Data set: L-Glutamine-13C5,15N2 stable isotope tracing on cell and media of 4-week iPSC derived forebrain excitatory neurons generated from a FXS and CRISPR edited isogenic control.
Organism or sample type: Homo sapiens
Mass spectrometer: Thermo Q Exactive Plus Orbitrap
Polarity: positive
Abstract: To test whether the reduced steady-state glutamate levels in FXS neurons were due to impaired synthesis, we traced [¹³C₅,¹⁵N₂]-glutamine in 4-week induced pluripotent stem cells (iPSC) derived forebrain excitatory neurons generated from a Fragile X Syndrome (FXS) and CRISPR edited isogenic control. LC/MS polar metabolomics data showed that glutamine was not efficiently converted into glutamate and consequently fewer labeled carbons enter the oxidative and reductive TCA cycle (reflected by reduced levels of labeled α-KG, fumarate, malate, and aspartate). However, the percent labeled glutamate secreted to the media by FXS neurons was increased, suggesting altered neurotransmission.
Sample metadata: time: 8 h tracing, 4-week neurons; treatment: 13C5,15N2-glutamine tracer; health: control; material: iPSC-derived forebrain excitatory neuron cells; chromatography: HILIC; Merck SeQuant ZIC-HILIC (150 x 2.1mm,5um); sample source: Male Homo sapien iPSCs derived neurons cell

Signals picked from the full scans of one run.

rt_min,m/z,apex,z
7.42,123.056,1.5e6,-
7.45,111.092,2.2e6,-
7.45,118.087,1.8e6,-
7.45,115.087,1.0e6,-
7.47,88.076,4.5e6,-
7.47,306.116,1.7e6,1
7.47,127.087,1.1e6,-
7.52,284.134,2.2e7,1
7.52,74.097,8.2e6,-
7.54,304.100,3.8e7,1
7.54,320.074,2.9e6,1
7.54,174.087,1.6e6,1
7.54,274.090,1.2e6,1
7.57,492.150,9.0e5,1
7.59,282.118,6.6e7,1
7.59,132.102,2.6e6,-
7.59,86.097,1.2e6,-
7.61,234.077,1.1e7,1
7.61,100.112,1.1e6,-
7.64,74.061,8.7e6,-
7.64,203.053,4.0e6,1
7.64,171.113,3.7e6,1
7.64,252.108,3.1e6,1
7.64,162.076,3.1e6,1
7.64,194.102,2.1e6,1
7.64,144.066,1.2e6,1
7.64,407.075,1.2e6,1
7.64,244.079,9.2e5,-
7.66,391.101,9.3e6,1
7.66,234.097,4.5e6,1
7.66,390.105,2.2e6,-
7.66,357.132,2.0e6,1
7.66,180.087,1.9e6,1
7.66,250.051,1.3e6,1
7.66,379.114,1.2e6,1
7.68,244.098,4.0e6,-
7.68,176.092,1.0e6,-
7.71,120.066,8.7e7,1
7.71,217.062,2.5e7,1
7.71,102.055,1.9e7,1
7.71,74.061,1.7e7,1
7.71,233.036,3.6e6,1
7.71,258.088,2.0e6,1
7.71,235.072,1.7e6,-
7.71,314.138,1.1e6,-
7.71,97.076,1.1e6,-
7.71,213.090,8.8e5,-
7.73,261.088,3.6e7,-
7.73,239.106,3.5e7,1
7.73,195.080,8.1e6,1
7.73,131.118,4.4e6,-
7.73,277.062,3.2e6,-
7.73,116.071,3.2e6,-
7.73,302.114,3.0e6,-
7.73,132.102,2.6e6,-
7.73,110.072,1.9e6,-
7.73,86.097,1.3e6,-
7.73,161.092,9.2e5,-
7.76,74.061,1.7e7,1
7.76,121.069,4.1e6,-
7.78,298.129,2.7e7,1
7.78,280.119,1.2e7,1
7.78,232.098,1.8e6,-
7.80,88.076,4.1e6,-
7.80,90.055,1.8e6,-
7.83,157.080,4.6e6,-
7.83,132.066,2.8e6,1
7.87,132.077,1.4e8,1
7.87,133.080,5.9e6,1
7.87,106.087,2.8e6,1
7.87,83.061,2.0e6,1
7.87,133.074,1.7e6,-
7.87,114.066,1.3e6,-
7.87,280.092,1.3e6,-
7.87,297.057,8.5e5,-
7.90,258.110,1.3e7,1
7.92,90.055,3.7e6,-
7.92,284.080,2.0e6,1
7.94,316.140,3.5e8,1
7.94,315.143,5.2e6,-
7.94,74.061,3.1e6,-
7.94,386.146,2.6e6,1
7.94,310.125,1.8e6,-
7.94,504.189,9.1e5,-
7.97,156.077,1.7e8,1
7.97,110.072,4.3e7,1
7.97,338.122,3.6e7,1
7.97,315.136,7.8e6,-
7.97,136.077,4.7e6,-
7.97,162.097,4.6e6,-
7.97,309.129,3.7e6,1
7.97,196.098,3.0e6,-
7.97,83.061,2.2e6,-
7.97,157.074,1.8e6,1
7.97,178.074,1.5e6,-
7.97,93.045,1.3e6,-
7.97,198.097,1.1e6,-
7.97,283.042,1.1e6,-
7.97,115.088,1.0e6,-
7.97,165.051,1.0e6,-
7.99,316.125,2.0e6,-
7.99,95.061,1.9e6,-
7.99,348.070,1.5e6,-
8.01,130.050,3.2e6,-
8.01,135.067,2.1e6,-
8.04,318.129,1.3e7,1
8.04,354.096,3.5e6,1
8.06,413.213,1.1e7,1
8.06,107.079,8.5e6,-
8.06,136.057,1.9e6,-
8.08,89.055,1.1e8,-
8.08,130.050,6.6e6,1
8.11,147.076,5.9e6,1
8.11,154.092,2.7e6,-
8.11,84.045,1.6e6,-
8.11,154.072,1.2e6,-
8.13,251.160,4.7e6,1
8.13,148.074,3.0e6,-
8.13,107.066,2.4e6,-
8.13,146.092,1.8e6,-
8.13,111.056,1.3e6,-
8.13,176.087,1.2e6,-
8.13,152.080,1.1e6,-
8.16,154.087,5.8e8,1
8.16,136.064,4.7e8,1
8.16,89.055,1.2e8,-
8.16,177.090,4.2e7,1
8.16,153.084,1.5e7,-
8.16,135.060,1.3e7,-
8.16,153.090,1.3e7,1
8.16,135.067,6.6e6,1
8.16,88.052,2.6e6,-
8.16,152.093,1.7e6,-
8.16,88.058,1.4e6,-
8.16,158.046,1.2e6,-
8.16,329.137,8.8e5,-
8.16,150.087,8.6e5,-
8.18,107.079,1.0e7,-
8.18,131.047,1.6e6,-
8.18,130.081,1.3e6,-
8.18,129.068,1.0e6,-
8.20,154.081,4.7e6,-
8.20,149.071,1.1e6,-
8.20,134.057,1.1e6,-
8.20,114.092,1.1e6,-
8.20,89.052,9.6e5,-
8.20,133.060,8.7e5,-
8.23,131.118,4.8e7,1
8.23,176.069,1.6e7,-
8.23,268.102,3.3e6,1
8.23,154.101,1.3e6,-
8.23,154.076,1.2e6,-
8.23,139.123,1.2e6,-
8.23,136.054,1.0e6,-
8.23,180.103,9.8e5,-
8.25,290.084,3.6e6,1
8.25,158.059,2.0e6,-
8.25,192.043,1.4e6,-
8.25,91.071,1.2e6,-
8.27,111.092,2.6e6,-
8.30,365.105,7.2e6,1
8.30,113.108,4.7e6,-
8.32,74.097,1.0e7,-
8.32,130.159,1.9e6,-
8.32,115.123,1.6e6,-
8.32,381.079,8.9e5,1
8.34,198.051,1.5e6,-
8.37,88.076,4.9e6,-
8.39,120.045,9.1e5,-
8.42,178.059,2.6e6,-
8.42,267.097,1.6e6,-
8.46,156.077,3.5e7,1
8.46,116.071,1.9e6,-
8.49,86.097,9.5e5,-
8.54,150.014,1.3e6,-
8.56,156.077,5.2e7,1
8.56,110.072,1.3e7,-
8.56,250.051,1.7e6,-
8.56,118.087,1.3e6,-
8.58,118.061,7.8e6,1
8.58,106.050,5.2e6,1
8.58,234.077,4.7e6,-
8.58,83.061,1.7e6,1
8.61,113.108,4.0e6,-
8.63,130.159,1.7e6,-
8.66,88.076,4.6e6,-
8.70,74.097,8.3e6,-
8.70,184.073,5.7e6,1
8.85,74.097,8.9e6,-
8.85,88.076,4.8e6,-
8.85,113.108,4.2e6,-
8.85,130.159,1.5e6,-
8.97,156.077,1.1e7,-
9.04,114.092,9.4e5,-
9.09,123.041,1.5e6,-
9.14,74.097,8.9e6,-
9.14,100.113,1.0e6,-
9.23,74.097,8.6e6,-
9.26,110.072,2.8e6,-
9.26,241.031,1.6e6,1
